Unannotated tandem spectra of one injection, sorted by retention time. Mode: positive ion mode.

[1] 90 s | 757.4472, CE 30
{"mass_to_charge": [184.0727, 216.1236, 757.4467, 298.2001, 206.8512, 356.1194, 94.0391],
 "abundance": [1000, 359, 285, 160, 136, 126, 125]}

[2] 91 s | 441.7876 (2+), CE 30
{"mass_to_charge": [102.0910, 441.7872, 334.7274, 216.1226, 123.1165, 699.4053, 585.3742, 335.2287, 202.1071, 485.2853],
 "abundance": [1000, 884, 638, 635, 438, 318, 260, 240, 231, 166]}

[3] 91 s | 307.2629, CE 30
{"mass_to_charge": [167.1432, 219.1382, 307.2667, 109.1008, 95.0855, 149.1323, 125.0969, 123.1175, 123.0796, 139.1115],
 "abundance": [1000, 977, 926, 885, 861, 833, 825, 816, 742, 690]}

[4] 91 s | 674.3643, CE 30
{"mass_to_charge": [243.1337, 184.0733, 211.1079, 138.0833, 130.0861, 127.8288],
 "abundance": [1000, 930, 94, 68, 68, 60]}

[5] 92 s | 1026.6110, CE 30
{"mass_to_charge": [1026.6138, 184.1698, 216.1230, 298.2006, 429.2248, 123.1169, 529.3110, 499.3040, 252.8474, 444.0503],
 "abundance": [1000, 401, 337, 234, 185, 173, 169, 132, 109, 97]}

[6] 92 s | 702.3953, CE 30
{"mass_to_charge": [243.1335, 184.0729, 211.1084, 130.0853, 123.0583],
 "abundance": [1000, 639, 105, 67, 57]}

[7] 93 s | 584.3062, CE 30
{"mass_to_charge": [397.7430, 74.3656, 122.7474, 167.6267, 118.1229, 79.8253, 64.3529, 311.6893],
 "abundance": [1000, 965, 955, 949, 920, 902, 881, 823]}

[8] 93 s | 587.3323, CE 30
{"mass_to_charge": [128.0704, 122.0015, 479.8117, 82.0655],
 "abundance": [1000, 24, 21, 20]}

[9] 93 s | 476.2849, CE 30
{"mass_to_charge": [291.7488, 97.0647, 219.9542, 123.0795, 60.9034, 53.9551],
 "abundance": [1000, 939, 926, 877, 824, 760]}

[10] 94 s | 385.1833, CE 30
{"mass_to_charge": [59.0602, 88.1120, 109.0653, 97.0646, 227.7796, 202.1103, 184.9987],
 "abundance": [1000, 948, 932, 848, 770, 668, 666]}

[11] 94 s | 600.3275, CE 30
{"mass_to_charge": [128.0703, 330.0702, 67.1154, 75.8691, 160.6929, 74.4240],
 "abundance": [1000, 822, 739, 729, 724, 690]}

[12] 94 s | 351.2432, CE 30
{"mass_to_charge": [123.1169, 193.1384, 123.0801, 102.0910, 302.1942, 317.8767, 211.9636, 264.1133, 146.8192],
 "abundance": [1000, 916, 830, 820, 743, 573, 555, 514, 486]}

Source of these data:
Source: Caenorhabditis elegans
Acquired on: Thermo Orbitrap ID-X Tribrid
Study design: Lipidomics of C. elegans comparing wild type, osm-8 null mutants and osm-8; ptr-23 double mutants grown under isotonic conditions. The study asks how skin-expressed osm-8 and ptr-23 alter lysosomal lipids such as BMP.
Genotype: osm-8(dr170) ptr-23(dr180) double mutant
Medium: NGM plates with OP50, 51 mM NaCl
Method: positive mode lipidomics, C18
Time: day 1 adult
Material: whole worms (day 1 adults)
Data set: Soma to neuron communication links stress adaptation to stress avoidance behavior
